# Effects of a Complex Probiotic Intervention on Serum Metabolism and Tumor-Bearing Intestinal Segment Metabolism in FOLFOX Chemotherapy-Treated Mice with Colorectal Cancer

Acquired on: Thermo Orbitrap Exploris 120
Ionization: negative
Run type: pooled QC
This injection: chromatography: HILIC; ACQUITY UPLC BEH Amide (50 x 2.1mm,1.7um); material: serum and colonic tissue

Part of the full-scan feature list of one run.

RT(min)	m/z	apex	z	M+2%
4.12	128.035	6.3e4	-	-
4.12	131.035	6.3e4	-	-
4.12	142.050	4.9e4	-	-
4.12	75.008	4.5e4	-	-
4.12	112.040	4.4e4	-	-
4.12	133.106	4.2e4	-	-
4.12	299.258	4.2e4	-	-
4.12	87.008	4.2e4	-	-
4.12	309.279	3.8e4	-	-
4.12	122.024	3.6e4	-	-
4.12	155.034	3.5e4	-	-
4.12	110.024	3.3e4	-	-
4.12	199.133	3.0e4	-	-
4.12	129.055	2.8e4	-	-
4.12	99.008	2.7e4	-	-
4.12	485.067	2.7e4	-	-
4.12	307.263	2.3e4	-	-
4.13	141.016	1.6e6	-	-
4.13	195.926	1.5e6	-	-
4.13	236.883	1.2e6	-	-
4.13	336.857	1.1e6	-	-
4.13	176.916	1.0e6	-	-
4.13	254.893	9.1e5	-	-
4.13	456.806	8.8e5	-	-
4.13	97.959	6.0e5	-	-
4.13	259.838	5.2e5	-	-
4.13	472.780	4.8e5	-	-
4.13	101.024	4.2e5	-	-
4.13	576.755	4.2e5	-	-
4.13	314.875	3.6e5	-	-
4.13	292.894	3.3e5	-	-
4.13	352.831	3.1e5	-	-
4.13	118.941	3.0e5	-	-
4.13	232.882	2.2e5	-	-
4.13	79.957	2.2e5	-	-
4.13	73.029	2.2e5	-	-
4.13	179.882	2.1e5	-	-
4.13	198.918	2.0e5	-	-
4.13	434.825	1.9e5	-	-
4.13	338.853	1.8e5	-	-
4.13	327.232	1.8e5	-	-
4.13	218.904	1.7e5	-	-
4.13	198.927	1.5e5	-	-
4.13	130.087	1.5e5	-	-
4.13	330.839	1.4e5	-	-
4.13	112.051	1.4e5	-	-
4.13	458.801	1.4e5	-	-
4.13	123.902	1.1e5	-	-
4.13	474.777	1.0e5	-	-
4.13	608.703	9.1e4	-	-
4.13	96.967	8.7e4	-	-
4.13	277.216	8.4e4	-	-
4.13	488.754	7.9e4	-	-
4.13	156.926	7.8e4	-	-
4.13	151.061	7.5e4	-	-
4.13	114.056	7.2e4	-	-
4.13	294.886	7.0e4	-	-
4.13	125.900	5.9e4	-	-
4.13	178.962	5.6e4	-	-
4.13	534.784	5.3e4	-	-
4.13	90.009	4.8e4	-	-
4.13	102.056	4.7e4	-	-
4.13	223.027	4.7e4	-	-
4.13	285.269	4.5e4	-	-
4.13	390.293	4.4e4	-	-
4.13	105.989	4.3e4	-	-
4.13	242.849	4.0e4	-	-
4.13	115.040	3.9e4	-	-
4.13	234.878	2.8e4	-	-
4.13	160.061	2.7e4	-	-
4.13	157.086	2.6e4	-	-
4.13	434.864	2.5e4	-	-
4.15	592.729	3.4e5	-	-
4.15	158.993	2.8e5	-	-
4.15	712.678	2.4e5	-	-
4.15	696.704	2.2e5	-	-
4.15	219.175	2.0e5	-	-
4.15	594.726	1.2e5	-	-
4.15	832.627	1.2e5	-	-
4.15	578.752	8.8e4	-	-
4.15	272.918	8.2e4	-	-
4.15	714.674	7.6e4	-	-
4.15	295.227	7.0e4	-	-
4.15	728.651	6.5e4	-	-
4.15	71.014	4.5e4	-	-
4.15	256.960	3.7e4	-	-
4.15	157.123	3.3e4	-	-
4.15	125.024	3.1e4	-	-
4.15	202.025	2.2e4	-	-
4.16	88.988	1.9e6	1	1
4.16	312.854	7.7e5	-	-
4.16	310.853	5.5e5	-	-
4.16	254.910	5.2e5	-	-
4.16	309.855	5.2e5	-	-
4.16	253.913	5.0e5	-	-
4.16	306.856	4.7e5	-	-
4.16	304.981	4.7e5	-	-
4.16	274.103	4.2e5	1	-
4.16	270.924	4.0e5	-	-
4.16	240.870	3.8e5	-	-
4.16	311.855	3.7e5	-	-
4.16	308.854	2.9e5	-	-
4.16	237.870	2.5e5	-	-
4.16	348.901	2.3e5	-	-
4.16	234.871	2.3e5	-	-
4.16	236.870	1.5e5	-	-
4.16	207.014	1.5e5	-	-
4.16	392.922	1.5e5	-	-
4.16	239.870	1.4e5	-	-
4.16	408.868	1.4e5	-	-
4.16	242.872	1.4e5	-	-
4.16	238.890	8.8e4	-	-
4.16	372.071	7.5e4	-	-
4.16	314.945	7.5e4	-	-
4.16	116.982	7.3e4	-	-
4.16	283.067	7.1e4	-	-
4.16	103.003	6.2e4	-	-
4.16	208.937	5.9e4	-	-
4.16	391.926	5.6e4	-	-
4.16	352.901	5.3e4	-	-
4.16	313.949	4.7e4	-	-
4.16	234.903	4.6e4	-	-
4.16	216.918	2.8e4	-	-
4.16	283.103	2.6e4	-	-
4.16	174.987	2.5e4	-	-
4.17	287.952	1.7e6	-	-
4.17	366.926	1.2e6	1	10
4.17	210.972	8.8e5	-	-
4.17	289.948	7.7e5	1	-
4.17	330.995	6.9e5	1	6
4.17	348.915	6.3e5	-	-
4.17	269.942	5.3e5	-	-
4.17	272.882	5.2e5	-	-
4.17	101.024	5.1e5	1	-
4.17	314.964	4.6e5	-	-
4.17	390.832	4.1e5	-	-
4.17	290.945	3.8e5	-	-
4.17	198.953	3.7e5	-	-
4.17	365.929	3.3e5	-	-
4.17	388.831	3.0e5	-	-
4.17	312.985	2.7e5	-	-
4.17	238.869	2.7e5	-	-
4.17	387.832	2.5e5	-	-
4.17	271.937	2.5e5	-	-
4.17	209.975	2.1e5	-	-
4.17	135.029	2.1e5	-	-
4.17	329.999	1.9e5	-	-
4.17	177.003	1.9e5	-	-
4.17	444.903	1.8e5	1	-
4.17	236.987	1.8e5	-	-
4.17	115.003	1.8e5	-	-
4.17	386.831	1.7e5	-	-
4.17	392.834	1.6e5	-	-
4.17	220.939	1.4e5	-	-
4.17	408.973	1.4e5	-	-
4.17	260.872	1.4e5	-	-
4.17	132.030	1.4e5	-	-
4.17	192.961	1.3e5	-	-
4.17	235.008	1.3e5	-	-
4.17	372.969	1.2e5	-	-
4.17	313.968	1.1e5	-	-
4.17	273.882	1.0e5	-	-
4.17	281.978	9.8e4	-	-
4.17	426.893	9.4e4	-	-
4.17	197.957	9.4e4	-	-
4.17	200.944	8.9e4	-	-
4.17	276.846	8.3e4	-	-
4.17	294.992	7.5e4	-	-
4.17	311.988	7.3e4	-	-
4.17	390.962	7.2e4	-	-
4.17	82.954	6.6e4	-	-
4.17	166.014	5.5e4	-	-
4.17	216.964	5.4e4	-	-
4.17	235.991	5.2e4	-	-
4.17	211.971	4.9e4	-	-
4.17	407.976	4.6e4	-	-
4.17	373.042	4.6e4	-	-
4.17	274.879	4.6e4	-	-
4.17	443.906	4.5e4	-	-
4.17	138.987	4.4e4	-	-
4.17	181.937	4.3e4	-	-
4.17	342.875	4.2e4	-	-
4.17	350.858	4.2e4	-	-
4.17	199.953	4.1e4	-	-
4.17	171.910	4.0e4	-	-
4.17	350.911	3.9e4	-	-
4.17	418.777	3.3e4	-	-
4.17	360.951	3.2e4	-	-
4.17	296.085	3.1e4	-	-
4.17	234.012	3.1e4	-	-
4.17	162.893	3.0e4	-	-
4.17	303.130	2.9e4	-	-
4.17	153.991	2.9e4	-	-
4.17	284.971	2.7e4	-	-
4.17	200.950	2.5e4	-	-
4.18	282.974	3.6e5	-	-
4.18	191.019	3.5e5	-	-
4.18	262.952	3.2e5	-	-
4.18	340.930	1.2e5	-	-
4.18	145.014	1.0e5	-	-
